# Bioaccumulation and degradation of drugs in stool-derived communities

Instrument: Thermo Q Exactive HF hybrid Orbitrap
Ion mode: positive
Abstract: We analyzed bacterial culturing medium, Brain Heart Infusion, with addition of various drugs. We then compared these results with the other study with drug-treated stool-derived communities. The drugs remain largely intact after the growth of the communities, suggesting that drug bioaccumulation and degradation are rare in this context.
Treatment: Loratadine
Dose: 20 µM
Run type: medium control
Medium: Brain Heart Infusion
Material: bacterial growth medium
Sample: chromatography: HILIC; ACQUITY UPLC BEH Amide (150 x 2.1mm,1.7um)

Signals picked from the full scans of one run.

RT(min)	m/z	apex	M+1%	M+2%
2.59	456.257	3.4e5	-	-
2.59	472.277	3.0e5	-	-
2.60	346.198	3.3e6	14	-
2.60	303.166	2.9e6	12	-
2.60	690.344	2.5e6	34	-
2.60	251.106	2.4e6	-	-
2.60	728.305	1.9e6	45	-
2.60	310.176	1.4e6	-	-
2.60	102.055	1.3e6	-	-
2.60	330.166	1.3e6	-	-
2.60	472.205	1.1e6	-	-
2.60	291.155	1.0e6	-	-
2.60	334.197	8.6e5	-	-
2.60	342.164	8.2e5	-	-
2.60	111.590	8.1e5	-	-
2.60	430.267	8.0e5	-	-
2.60	479.298	7.6e5	-	-
2.60	447.260	7.5e5	-	-
2.60	417.234	7.1e5	-	-
2.60	365.192	6.7e5	-	-
2.60	144.066	5.9e5	-	-
2.60	561.286	5.6e5	-	-
2.60	329.218	5.4e5	-	-
2.60	401.240	5.0e5	-	-
2.60	367.196	4.1e5	-	-
2.60	180.087	4.0e5	-	-
2.60	160.097	3.7e5	-	-
2.60	405.235	3.5e5	-	-
2.60	677.398	3.3e5	-	-
2.60	361.197	3.3e5	-	-
2.60	382.708	3.1e5	-	-
2.60	433.211	3.1e5	-	-
2.60	488.251	4.0e6	32	-
2.60	134.081	3.8e6	-	-
2.60	207.080	3.6e6	-	-
2.60	603.314	2.7e6	35	-
2.60	345.213	1.9e6	-	-
2.60	395.203	1.1e6	-	-
2.60	337.161	1.0e6	-	-
2.60	470.334	7.4e5	-	-
2.60	739.434	6.4e5	-	-
2.60	429.235	6.3e5	-	-
2.60	293.113	6.2e5	-	-
2.60	333.156	5.9e5	-	-
2.60	375.224	5.8e5	-	-
2.60	542.246	5.7e5	-	-
2.60	227.139	5.1e5	-	-
2.60	557.329	4.7e5	-	-
2.60	286.140	4.4e5	-	-
2.60	88.076	4.3e5	-	-
2.60	422.214	4.1e5	-	-
2.60	497.254	3.8e5	-	-
2.60	316.127	3.7e5	-	-
2.60	242.150	3.6e5	-	-
2.60	317.192	3.1e5	-	-
2.60	149.023	3.0e5	-	-
2.60	431.250	2.9e5	-	-
2.60	470.261	2.9e5	-	-
2.61	129.102	3.6e6	-	-
2.61	454.266	2.4e6	27	-
2.61	343.198	2.2e6	18	-
2.61	190.107	1.8e6	-	-
2.61	197.089	1.7e6	-	-
2.61	391.198	1.6e6	-	-
2.61	373.208	1.3e6	-	-
2.61	664.328	1.2e6	32	-
2.61	776.347	1.1e6	47	-
2.61	148.043	1.0e6	-	-
2.61	471.189	1.0e6	-	-
2.61	102.128	9.5e5	-	-
2.61	157.097	8.8e5	-	-
2.61	366.165	7.7e5	-	-
2.61	368.229	7.4e5	-	-
2.61	184.072	5.9e5	-	-
2.61	417.192	5.1e5	-	-
2.61	378.169	4.6e5	-	-
2.62	283.127	3.7e6	14	-
2.62	127.050	2.7e6	-	-
2.62	385.220	2.7e6	-	-
2.62	351.176	2.6e6	17	-
2.62	578.249	2.6e6	-	-
2.62	387.271	2.5e6	19	-
2.62	304.187	2.5e6	18	-
2.62	401.287	2.4e6	19	-
2.62	302.171	1.8e6	-	-
2.62	407.229	1.7e6	22	-
2.62	506.298	1.5e6	27	-
2.62	213.123	1.4e6	-	-
2.62	349.208	1.2e6	-	-
2.62	366.178	1.1e6	-	-
2.62	400.219	1.1e6	-	-
2.62	632.322	9.6e5	-	-
2.62	447.244	9.6e5	-	-
2.62	594.325	9.4e5	-	-
2.62	413.239	9.1e5	-	-
2.62	471.256	7.7e5	-	-
2.62	776.425	7.3e5	82	-
2.62	527.319	7.0e5	-	-
2.62	568.273	6.8e5	-	-
2.62	435.245	6.7e5	-	-
2.62	446.261	6.6e5	-	-
2.62	288.119	6.3e5	-	-
2.62	405.180	6.2e5	-	-
2.62	122.081	5.6e5	-	-
2.62	459.245	5.5e5	-	-
2.62	821.386	5.4e5	-	-
2.62	419.244	5.4e5	-	-
2.62	240.134	5.3e5	-	-
2.62	210.076	5.1e5	-	-
2.62	176.105	5.0e5	-	-
2.62	284.161	4.8e5	-	-
2.62	298.138	4.4e5	-	-
2.62	471.220	4.2e5	-	-
2.62	399.224	4.0e5	-	-
2.62	310.140	3.9e5	-	-
2.62	836.403	3.5e5	-	-
2.62	501.293	3.5e5	-	-
2.62	262.142	3.1e5	-	-
2.62	169.097	4.0e6	8	-
2.62	217.082	3.9e6	-	-
2.62	258.145	2.5e6	-	-
2.62	763.913	1.4e6	68	-
2.62	336.159	1.2e6	-	-
2.62	477.219	1.1e6	-	-
2.62	761.436	9.7e5	84	-
2.62	285.145	9.5e5	-	-
2.62	409.182	9.0e5	-	-
2.62	520.298	8.1e5	-	-
2.62	65.285	7.3e5	-	-
2.62	355.198	7.1e5	-	-
2.62	152.071	7.0e5	-	-
2.62	521.282	6.8e5	-	-
2.62	513.303	6.1e5	-	-
2.62	256.129	5.7e5	-	-
2.62	65.286	5.5e5	-	-
2.62	314.135	5.4e5	-	-
2.62	505.215	4.7e5	-	-
2.62	663.383	3.5e5	-	-
2.63	247.140	2.5e6	-	-
2.63	312.111	2.5e6	11	-
2.63	112.100	7.5e5	-	-
2.63	408.198	7.0e5	-	-
2.63	272.124	3.3e5	-	-
2.64	279.137	4.4e6	-	-
2.64	303.145	4.2e6	-	-
2.64	856.441	3.7e6	47	15
2.64	277.085	3.3e6	-	-
2.64	578.285	2.5e6	32	-
2.64	518.246	1.0e6	-	-
2.64	878.423	7.9e5	-	-
2.64	329.146	6.5e5	-	-
2.64	171.113	5.7e5	-	-
2.64	280.129	5.2e5	-	-
2.64	253.112	4.9e5	-	-
2.64	484.325	4.8e5	-	-
2.64	534.259	4.6e5	-	-
2.64	367.170	4.0e5	-	-
2.64	444.209	3.5e5	-	-
2.64	246.156	3.5e5	-	-
2.64	352.151	3.2e5	-	-
2.64	498.293	3.0e5	-	-
2.64	504.246	1.6e6	29	-
2.64	280.090	1.2e6	-	-
2.64	447.227	9.7e5	-	-
2.64	171.076	9.5e5	-	-
2.64	239.150	9.5e5	-	-
2.64	341.182	9.3e5	-	-
2.64	74.927	8.7e5	-	-
2.64	476.236	8.4e5	-	-
2.64	393.250	7.8e5	-	-
2.64	265.122	6.8e5	-	-
2.64	430.302	6.2e5	-	-
2.64	535.251	5.7e5	-	-
2.64	474.256	5.5e5	-	-
2.64	466.207	5.2e5	-	-
2.64	626.869	5.2e5	55	-
2.64	517.262	4.6e5	-	-
2.64	228.098	4.4e5	-	-
2.64	355.161	4.3e5	-	-
2.64	276.119	4.1e5	-	-
2.64	289.187	4.1e5	-	-
2.64	342.155	3.6e5	-	-
2.64	848.928	3.5e5	112	-
2.65	239.103	3.7e6	-	-
2.65	237.090	3.1e6	-	-
2.65	347.156	1.7e6	-	-
2.65	337.679	1.6e6	41	-
2.65	436.217	1.5e6	-	-
2.65	130.050	1.5e6	-	-
2.65	194.165	1.1e6	-	-
2.65	259.129	8.6e5	-	-
2.65	433.193	8.4e5	-	-
2.65	340.198	7.8e5	-	-
2.65	104.582	7.8e5	-	-
2.65	198.074	7.7e5	-	-
2.65	519.314	5.6e5	-	-
2.65	400.198	5.3e5	-	-
2.65	65.039	5.2e5	-	-
2.65	315.155	4.8e5	-	-
2.65	74.928	4.2e5	-	-
